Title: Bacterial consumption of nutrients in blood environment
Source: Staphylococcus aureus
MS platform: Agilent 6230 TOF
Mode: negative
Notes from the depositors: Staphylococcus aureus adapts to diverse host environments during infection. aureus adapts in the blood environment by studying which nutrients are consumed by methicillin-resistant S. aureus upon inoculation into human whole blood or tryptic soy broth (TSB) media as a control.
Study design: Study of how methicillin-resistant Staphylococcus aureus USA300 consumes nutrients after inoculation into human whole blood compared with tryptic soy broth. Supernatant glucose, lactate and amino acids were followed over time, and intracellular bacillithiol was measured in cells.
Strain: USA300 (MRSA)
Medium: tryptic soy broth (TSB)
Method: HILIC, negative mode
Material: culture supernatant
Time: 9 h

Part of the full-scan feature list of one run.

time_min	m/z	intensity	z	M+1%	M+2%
7.72	516.817	1.3e4	-	-	-
7.73	251.096	5.6e3	-	-	-
7.75	600.779	1.2e4	-	-	-
7.77	364.868	2.4e4	1	9	-
7.77	652.373	1.2e4	1	41	-
7.77	674.712	5.5e3	-	-	-
7.80	388.153	9.6e3	-	-	-
7.80	791.333	6.1e3	1	55	-
7.85	192.076	1.2e4	-	-	-
7.85	388.155	8.8e3	1	24	-
7.85	784.675	6.8e3	-	-	-
7.85	270.879	6.2e3	-	-	-
7.87	450.829	7.3e3	-	-	-
7.88	281.124	7.5e3	-	-	-
7.88	232.093	5.4e3	-	-	-
7.88	758.673	5.2e3	-	-	-
7.90	306.074	7.9e3	-	-	-
7.92	448.830	1.8e4	-	-	-
7.92	616.753	1.2e4	-	-	-
7.92	534.790	7.0e3	-	-	-
7.93	382.841	7.8e3	-	-	-
7.93	702.713	5.8e3	-	-	-
7.96	650.387	4.8e4	1	38	-
7.96	212.919	4.4e4	-	-	-
7.96	130.957	2.7e4	-	-	-
7.96	718.373	7.8e3	1	48	-
7.96	818.310	6.0e3	1	46	-
7.98	734.348	1.9e4	1	40	19
7.98	700.714	1.1e4	-	-	-
7.98	550.764	5.6e3	-	-	-
8.00	214.918	9.4e3	-	-	-
8.01	811.419	7.9e3	1	50	-
8.03	548.765	1.0e4	-	-	-
8.03	849.374	9.8e3	1	47	26
8.06	298.880	8.0e3	-	-	-
8.08	464.804	1.5e4	-	-	-
8.11	296.881	3.0e4	-	-	-
8.11	426.235	2.9e4	-	-	-
8.11	632.727	7.8e3	-	-	-
8.11	606.725	5.3e3	-	-	-
8.13	510.205	9.2e3	-	-	-
8.13	246.109	5.4e3	-	-	-
8.13	774.648	5.3e3	-	-	-
8.15	380.842	2.1e4	-	-	-
8.16	442.229	4.2e4	-	-	-
8.16	526.191	1.2e4	1	29	26
8.16	427.237	7.1e3	-	-	-
8.16	716.689	5.4e3	-	-	-
8.16	594.170	5.4e3	-	-	-
8.18	466.803	6.4e3	-	-	-
8.18	868.638	5.7e3	-	-	-
8.20	313.096	8.5e3	-	-	-
8.20	454.776	5.6e3	-	-	-
8.21	704.303	2.0e4	-	-	-
8.21	299.086	7.8e3	-	-	-
8.21	370.814	6.5e3	-	-	-
8.21	90.136	5.9e3	-	-	-
8.23	443.232	1.3e4	-	-	-
8.26	220.932	9.9e3	-	-	-
8.26	1098.560	7.1e3	-	-	-
8.26	301.001	6.8e3	-	-	-
8.26	438.802	6.4e3	-	-	-
8.28	705.308	8.1e3	-	-	-
8.28	90.127	6.1e3	-	-	-
8.30	696.391	7.0e3	-	-	-
8.31	120.927	9.9e3	-	-	-
8.33	187.107	1.1e4	-	-	-
8.35	218.932	4.6e4	-	-	-
8.35	202.891	8.9e3	-	-	-
8.35	1021.614	7.2e3	-	-	-
8.35	286.853	7.1e3	-	-	-
8.38	118.930	2.4e4	-	-	-
8.38	240.088	6.0e3	-	-	-
8.40	216.097	1.2e4	-	-	-
8.40	522.763	5.5e3	-	-	-
8.45	968.005	1.9e4	-	-	-
8.46	354.840	6.3e3	-	-	-
8.48	90.131	6.4e3	-	-	-
8.50	412.218	2.1e4	1	29	-
8.51	677.544	8.3e3	-	-	-
8.51	460.329	5.6e3	-	-	-
8.55	242.097	5.5e3	-	-	-
8.56	621.201	6.0e3	1	38	-
8.61	173.092	1.5e4	-	-	-
8.68	258.049	9.4e3	-	-	-
8.68	428.215	8.1e3	-	-	-
8.68	210.066	7.7e3	-	-	-
8.68	136.987	7.4e3	-	-	-
8.70	210.064	7.7e3	-	-	-
8.71	288.116	1.3e4	-	-	-
8.71	266.932	8.3e3	-	-	-
8.71	131.081	5.7e3	-	-	-
8.73	1141.763	1.0e4	1	71	35
8.73	673.338	1.0e4	-	-	-
8.73	685.358	8.7e3	-	-	-
8.73	175.090	7.2e3	-	-	-
8.73	374.132	5.4e3	-	-	-
8.75	649.512	3.1e4	1	43	13
8.75	145.926	8.0e3	-	-	-
8.75	668.345	7.3e3	1	52	-
8.75	1021.645	6.6e3	-	-	-
8.76	756.296	2.3e4	1	43	22
8.76	367.140	1.4e4	-	-	-
8.78	672.335	2.5e4	-	-	-
8.78	341.181	1.2e4	-	-	-
8.78	740.323	1.0e4	1	47	-
8.78	840.258	5.3e3	-	-	-
8.81	480.131	4.6e4	-	-	-
8.83	228.097	2.5e4	-	-	-
8.83	252.145	2.5e4	-	-	-
8.83	526.156	1.2e4	-	-	-
8.83	90.131	7.1e3	-	-	-
8.83	587.132	6.8e3	-	-	-
8.83	827.267	5.8e3	-	-	-
8.85	232.092	1.9e4	-	-	-
8.85	251.100	7.2e3	-	-	-
8.86	568.308	5.4e3	1	56	-
8.88	488.199	2.5e4	1	30	-
8.88	510.181	8.8e3	1	31	-
8.90	120.038	1.4e4	-	-	-
8.91	196.025	6.2e3	-	-	-
8.91	342.180	5.8e3	-	-	-
8.93	326.078	9.1e3	-	-	-
8.95	300.079	6.3e3	-	-	-
8.95	203.102	5.6e3	-	-	-
8.96	224.076	3.2e4	-	-	-
8.96	389.039	1.5e4	-	-	-
8.98	243.115	1.2e4	-	-	-
8.98	608.340	8.6e3	1	43	-
9.00	331.002	1.4e4	-	-	-
9.00	234.103	8.5e3	-	-	-
9.00	251.098	8.4e3	-	-	-
9.00	394.064	5.3e3	-	-	-
9.01	136.985	8.8e3	-	-	-
9.01	1037.999	6.5e3	-	-	-
9.01	300.075	6.2e3	-	-	-
9.01	154.037	6.1e3	-	-	-
9.03	282.036	1.3e4	-	-	-
9.03	519.241	9.4e3	-	-	-
9.03	298.010	9.1e3	-	-	-
9.03	365.997	7.0e3	-	-	-
9.03	86.987	6.4e3	-	-	-
9.03	765.307	6.2e3	1	56	-
9.03	350.023	5.5e3	-	-	-
9.05	805.353	1.3e4	1	45	25
9.05	791.339	1.2e4	1	53	26
9.05	65.999	1.1e4	-	-	-
9.05	475.220	9.5e3	-	-	-
9.05	186.917	7.6e3	-	-	-
9.05	284.130	6.2e3	-	-	-
9.05	574.308	5.5e3	-	-	-
9.06	378.093	7.5e3	-	-	-
9.06	332.920	6.3e3	-	-	-
9.06	182.988	5.7e3	-	-	-
9.08	775.344	1.6e4	1	52	21
9.08	310.102	1.6e4	-	-	-
9.08	129.969	1.2e4	-	-	-
9.08	812.303	6.4e3	1	51	-
9.08	220.072	5.7e3	-	-	-
9.10	355.196	8.9e3	-	-	-
9.10	208.082	5.4e3	-	-	-
9.11	135.028	7.2e3	-	-	-
9.13	374.131	2.6e4	-	-	-
9.13	406.193	1.7e4	1	23	-
9.13	796.331	1.2e4	1	46	-
9.13	207.087	1.1e4	-	-	-
9.13	278.090	9.1e3	-	-	-
9.13	202.081	6.9e3	-	-	-
9.15	963.551	1.2e4	1	68	25
9.15	293.067	7.5e3	-	-	-
9.16	89.024	2.9e4	-	-	-
9.16	549.180	2.0e4	1	27	-
9.16	276.068	1.1e4	-	-	-
9.18	253.093	1.7e4	-	-	-
9.18	571.163	8.1e3	-	-	-
9.18	162.075	7.2e3	-	-	-
9.20	417.191	9.8e3	1	43	-
9.20	783.353	8.6e3	1	43	-
9.20	224.999	6.2e3	-	-	-
9.20	567.240	5.9e3	-	-	-
9.20	380.162	5.3e3	-	-	-
9.21	232.025	2.7e4	-	-	-
9.21	532.251	1.8e4	1	40	13
9.21	573.296	1.4e4	-	-	-
9.21	200.016	1.2e4	-	-	-
9.21	1021.616	6.7e3	-	-	-
9.21	296.980	5.9e3	-	-	-
9.21	343.122	5.8e3	-	-	-
9.21	315.987	5.3e3	-	-	-
9.23	396.164	2.1e4	-	-	-
9.23	278.031	7.6e3	-	-	-
9.23	218.953	6.9e3	-	-	-
9.25	435.199	3.4e4	1	26	-
9.25	398.153	3.4e4	1	24	-
9.25	300.013	2.7e4	-	-	-
9.25	611.263	1.2e4	-	-	-
9.25	372.137	8.2e3	-	-	-
9.25	357.167	7.1e3	-	-	-
9.25	221.996	6.8e3	-	-	-
9.25	337.125	6.4e3	-	-	-
